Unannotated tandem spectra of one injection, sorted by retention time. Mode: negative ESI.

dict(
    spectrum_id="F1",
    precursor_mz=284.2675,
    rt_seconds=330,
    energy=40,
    mzs=[284.2678, 81.4904, 62.0585, 57.8937, 69.5424, 180.6867, 53.7929],
    intensities=[1000, 51, 48, 46, 45, 44, 43]
)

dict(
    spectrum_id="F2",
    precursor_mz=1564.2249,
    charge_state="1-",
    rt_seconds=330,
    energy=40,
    mzs=[737.5840, 288.2926, 241.2174, 737.4359, 301.8028, 288.3297, 224.0697, 736.5643, 1193.7371, 301.7696, 287.2869, 505.8982, 220.9577, 670.0043, 377.3742],
    intensities=[1000, 938, 354, 50, 45, 35, 32, 30, 25, 24, 24, 24, 22, 21, 21]
)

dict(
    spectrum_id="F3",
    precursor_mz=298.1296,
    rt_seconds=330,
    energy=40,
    mzs=[184.0424, 60.9738, 166.0316, 298.1282, 216.9258, 72.9655],
    intensities=[1000, 354, 172, 105, 99, 72]
)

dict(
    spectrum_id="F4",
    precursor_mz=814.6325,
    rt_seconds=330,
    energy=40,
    mzs=[61.9871, 289.2964, 288.2934, 241.2181, 301.7955, 740.5953, 59.0127, 224.0071, 132.8400],
    intensities=[1000, 80, 67, 46, 42, 34, 33, 23, 21]
)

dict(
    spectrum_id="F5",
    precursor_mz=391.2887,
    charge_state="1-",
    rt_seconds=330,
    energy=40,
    mzs=[59.0126, 331.2694, 84.8868, 161.1795],
    intensities=[1000, 20, 13, 11]
)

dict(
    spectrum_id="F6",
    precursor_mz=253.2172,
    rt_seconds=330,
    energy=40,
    mzs=[253.2173, 50.0546],
    intensities=[1000, 15]
)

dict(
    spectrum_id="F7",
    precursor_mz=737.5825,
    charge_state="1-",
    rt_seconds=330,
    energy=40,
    mzs=[288.2926, 241.2173, 737.5878, 78.9578, 301.7989, 168.0416, 466.2978, 244.2738, 181.1754, 281.3296],
    intensities=[1000, 350, 177, 95, 47, 40, 27, 24, 21, 18]
)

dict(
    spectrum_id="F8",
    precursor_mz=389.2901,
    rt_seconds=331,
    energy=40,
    mzs=[59.0127, 301.7936, 384.4346, 136.0733, 86.0301, 56.9712],
    intensities=[1000, 442, 299, 256, 220, 208]
)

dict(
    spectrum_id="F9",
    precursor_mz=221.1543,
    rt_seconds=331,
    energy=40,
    mzs=[221.1542, 117.9494, 172.1046, 91.7606, 52.6131],
    intensities=[1000, 44, 42, 40, 38]
)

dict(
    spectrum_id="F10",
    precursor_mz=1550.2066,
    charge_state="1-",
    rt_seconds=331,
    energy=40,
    mzs=[737.5847, 288.2929, 241.2172, 301.7847, 797.6118, 521.7436, 738.5997, 510.1627, 368.4335, 300.1987, 284.5993, 228.3656, 260.1767, 183.7449, 157.2063],
    intensities=[1000, 695, 261, 152, 49, 34, 33, 32, 30, 30, 29, 28, 27, 24, 24]
)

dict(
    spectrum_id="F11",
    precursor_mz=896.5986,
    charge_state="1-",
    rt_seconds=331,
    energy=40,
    mzs=[143.9906, 301.7828, 735.3380, 875.7724, 218.1999, 85.0013],
    intensities=[1000, 586, 425, 422, 372, 339]
)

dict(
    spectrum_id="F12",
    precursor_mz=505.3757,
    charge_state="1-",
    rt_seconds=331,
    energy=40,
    mzs=[59.0125, 445.3530, 301.7764, 331.2684, 301.8079, 130.0341],
    intensities=[1000, 78, 29, 19, 17, 14]
)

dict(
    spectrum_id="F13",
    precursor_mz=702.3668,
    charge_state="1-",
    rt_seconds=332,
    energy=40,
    mzs=[68.9945, 112.9844, 301.8029, 323.3041, 464.8633, 227.9148, 158.1667, 533.7414],
    intensities=[1000, 804, 149, 111, 106, 106, 106, 105]
)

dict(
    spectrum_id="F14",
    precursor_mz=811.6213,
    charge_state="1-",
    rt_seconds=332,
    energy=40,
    mzs=[288.2925, 241.2172, 737.5844, 59.0126, 78.9580, 301.7830, 168.0423, 466.2941, 287.2852, 224.0695, 72.0717, 81.9532, 72.0755, 317.6946, 719.8510],
    intensities=[1000, 378, 325, 223, 104, 43, 34, 28, 22, 21, 12, 11, 11, 10, 10]
)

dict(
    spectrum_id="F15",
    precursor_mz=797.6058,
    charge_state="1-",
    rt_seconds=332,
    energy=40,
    mzs=[288.2925, 737.5844, 241.2173, 78.9577, 168.0423, 466.2945, 224.0685, 288.2629, 81.9532, 287.2860, 72.0719, 143.8759, 448.2818, 72.0757],
    intensities=[1000, 427, 335, 90, 34, 29, 18, 18, 17, 14, 13, 11, 11, 10]
)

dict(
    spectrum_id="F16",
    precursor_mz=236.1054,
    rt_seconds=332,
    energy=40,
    mzs=[236.1048, 177.0914, 192.1153, 218.0957, 64.8864, 102.1003, 83.9151],
    intensities=[1000, 333, 210, 140, 100, 96, 93]
)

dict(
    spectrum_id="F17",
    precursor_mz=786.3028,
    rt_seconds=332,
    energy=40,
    mzs=[61.9871, 467.3683, 108.1251, 301.7972, 764.8644, 60.9913, 763.5106, 90.0114],
    intensities=[1000, 506, 500, 497, 488, 486, 448, 414]
)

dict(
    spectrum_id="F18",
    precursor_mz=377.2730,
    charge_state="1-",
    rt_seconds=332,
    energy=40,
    mzs=[301.7836, 296.1739, 365.0857, 110.0532],
    intensities=[1000, 617, 572, 482]
)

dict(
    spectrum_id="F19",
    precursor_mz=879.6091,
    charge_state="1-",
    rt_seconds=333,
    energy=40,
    mzs=[127.0002, 301.7743, 301.8165, 381.4046, 480.9736, 342.8802, 236.2895, 123.8469, 278.1690, 95.8544],
    intensities=[1000, 200, 115, 60, 55, 54, 54, 50, 49, 48]
)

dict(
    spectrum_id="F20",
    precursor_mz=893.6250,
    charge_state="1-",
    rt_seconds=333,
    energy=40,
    mzs=[141.0158, 301.8040, 376.4395, 819.2480, 785.3011, 742.4391, 766.1045, 96.8977, 108.0814, 84.8980],
    intensities=[1000, 181, 68, 59, 57, 57, 56, 56, 47, 43]
)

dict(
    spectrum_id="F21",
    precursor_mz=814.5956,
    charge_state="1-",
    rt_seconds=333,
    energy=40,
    mzs=[61.9871, 288.2940, 289.2969, 740.6010, 301.8030, 241.2175, 290.2985, 242.2206, 86.0262, 195.1641, 295.8410],
    intensities=[1000, 70, 60, 52, 44, 34, 32, 30, 27, 24, 23]
)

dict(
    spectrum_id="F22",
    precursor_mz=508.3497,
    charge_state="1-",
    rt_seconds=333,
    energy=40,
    mzs=[61.9871, 59.0128, 301.7940, 326.9974],
    intensities=[1000, 199, 154, 123]
)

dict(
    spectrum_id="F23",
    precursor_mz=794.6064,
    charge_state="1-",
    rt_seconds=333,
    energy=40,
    mzs=[288.2938, 737.5855, 241.2171, 301.8027, 301.7657, 156.0952, 316.9579, 474.3945, 73.0599],
    intensities=[1000, 647, 442, 395, 328, 220, 218, 206, 195]
)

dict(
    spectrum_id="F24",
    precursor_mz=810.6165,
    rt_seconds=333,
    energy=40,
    mzs=[287.2869, 736.5770, 241.2172, 59.0127, 301.7968, 78.9580, 663.1530, 112.9035, 115.8513, 104.9821, 71.0756],
    intensities=[1000, 378, 346, 290, 221, 129, 91, 88, 85, 80, 79]
)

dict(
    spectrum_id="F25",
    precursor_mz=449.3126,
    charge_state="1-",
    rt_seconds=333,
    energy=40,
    mzs=[301.7978, 367.3593, 335.7562, 301.2688, 79.0128],
    intensities=[1000, 262, 242, 209, 185]
)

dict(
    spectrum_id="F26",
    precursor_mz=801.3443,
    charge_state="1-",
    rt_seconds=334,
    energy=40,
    mzs=[61.9870, 301.7787, 59.0126, 197.2272, 727.7471, 89.9755, 361.2238, 113.8636, 160.0436, 75.8840],
    intensities=[1000, 73, 71, 67, 63, 56, 54, 51, 48, 47]
)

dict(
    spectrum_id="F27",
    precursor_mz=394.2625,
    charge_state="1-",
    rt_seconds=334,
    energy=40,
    mzs=[61.9870, 301.7933, 181.6579, 276.3674, 68.5660, 351.0935, 76.3053, 50.1429, 107.7827, 51.8786],
    intensities=[1000, 265, 184, 157, 148, 146, 142, 136, 136, 129]
)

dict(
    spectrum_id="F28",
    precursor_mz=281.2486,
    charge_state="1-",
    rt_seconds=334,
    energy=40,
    mzs=[281.2485, 70.3104],
    intensities=[1000, 13]
)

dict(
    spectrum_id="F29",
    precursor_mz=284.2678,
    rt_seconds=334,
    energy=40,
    mzs=[284.2679, 117.2956, 58.9891],
    intensities=[1000, 39, 38]
)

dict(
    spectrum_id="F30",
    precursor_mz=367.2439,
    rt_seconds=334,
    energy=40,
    mzs=[249.8834, 301.8021, 349.3502, 54.0177],
    intensities=[1000, 919, 900, 757]
)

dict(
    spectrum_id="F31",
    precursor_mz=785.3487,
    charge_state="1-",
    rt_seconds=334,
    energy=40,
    mzs=[61.9871, 301.8100, 715.6774, 323.0394, 408.9999],
    intensities=[1000, 403, 178, 172, 150]
)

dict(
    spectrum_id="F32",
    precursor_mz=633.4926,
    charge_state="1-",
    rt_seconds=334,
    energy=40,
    mzs=[529.4628, 61.9874, 301.8011, 221.8225, 310.7218, 58.0529, 89.0377, 86.0722],
    intensities=[1000, 463, 216, 127, 126, 119, 105, 104]
)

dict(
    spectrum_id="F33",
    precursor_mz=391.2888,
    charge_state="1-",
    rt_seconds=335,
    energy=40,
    mzs=[59.0126, 331.2681, 301.7952, 370.2704, 269.1164, 130.0421],
    intensities=[1000, 23, 19, 13, 11, 11]
)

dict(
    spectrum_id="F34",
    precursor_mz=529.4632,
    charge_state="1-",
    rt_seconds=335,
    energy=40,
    mzs=[529.4627, 301.8112, 215.2290, 420.8153, 378.4490, 205.7831, 51.9149, 60.0377],
    intensities=[1000, 74, 49, 46, 38, 37, 34, 31]
)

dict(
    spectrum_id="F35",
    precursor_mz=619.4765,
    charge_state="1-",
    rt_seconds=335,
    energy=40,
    mzs=[529.4626, 301.7949, 216.1800, 54.0360, 83.1169],
    intensities=[1000, 245, 175, 136, 132]
)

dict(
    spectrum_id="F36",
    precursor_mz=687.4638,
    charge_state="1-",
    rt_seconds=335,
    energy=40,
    mzs=[68.9945, 112.9843, 301.7988, 638.1298, 93.0257, 71.0481, 114.0267],
    intensities=[1000, 941, 160, 101, 100, 94, 85]
)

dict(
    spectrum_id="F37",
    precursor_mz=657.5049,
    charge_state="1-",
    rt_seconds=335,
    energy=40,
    mzs=[83.0240, 301.8029, 301.7686, 76.0899, 85.0018, 275.9810, 459.6772, 134.0160],
    intensities=[1000, 320, 169, 168, 168, 166, 158, 148]
)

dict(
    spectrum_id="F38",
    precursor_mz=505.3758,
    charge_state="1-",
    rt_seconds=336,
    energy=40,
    mzs=[59.0126, 445.3531, 301.7776, 301.8106, 178.1700, 139.0548, 63.0296],
    intensities=[1000, 113, 48, 43, 30, 29, 29]
)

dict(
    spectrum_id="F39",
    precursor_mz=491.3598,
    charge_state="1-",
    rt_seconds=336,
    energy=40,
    mzs=[301.7924, 80.0493, 62.9192],
    intensities=[1000, 371, 264]
)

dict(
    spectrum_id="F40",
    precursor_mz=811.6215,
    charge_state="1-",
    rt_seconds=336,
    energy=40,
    mzs=[288.2930, 737.5854, 241.2176, 301.7788, 59.0128, 78.9578, 61.9874],
    intensities=[1000, 453, 385, 262, 229, 120, 97]
)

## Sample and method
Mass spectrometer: Thermo Q Exactive HF hybrid Orbitrap
Study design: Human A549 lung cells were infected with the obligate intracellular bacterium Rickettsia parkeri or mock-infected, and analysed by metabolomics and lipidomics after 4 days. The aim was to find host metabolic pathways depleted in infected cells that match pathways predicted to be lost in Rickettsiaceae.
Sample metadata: run type: blank
Title: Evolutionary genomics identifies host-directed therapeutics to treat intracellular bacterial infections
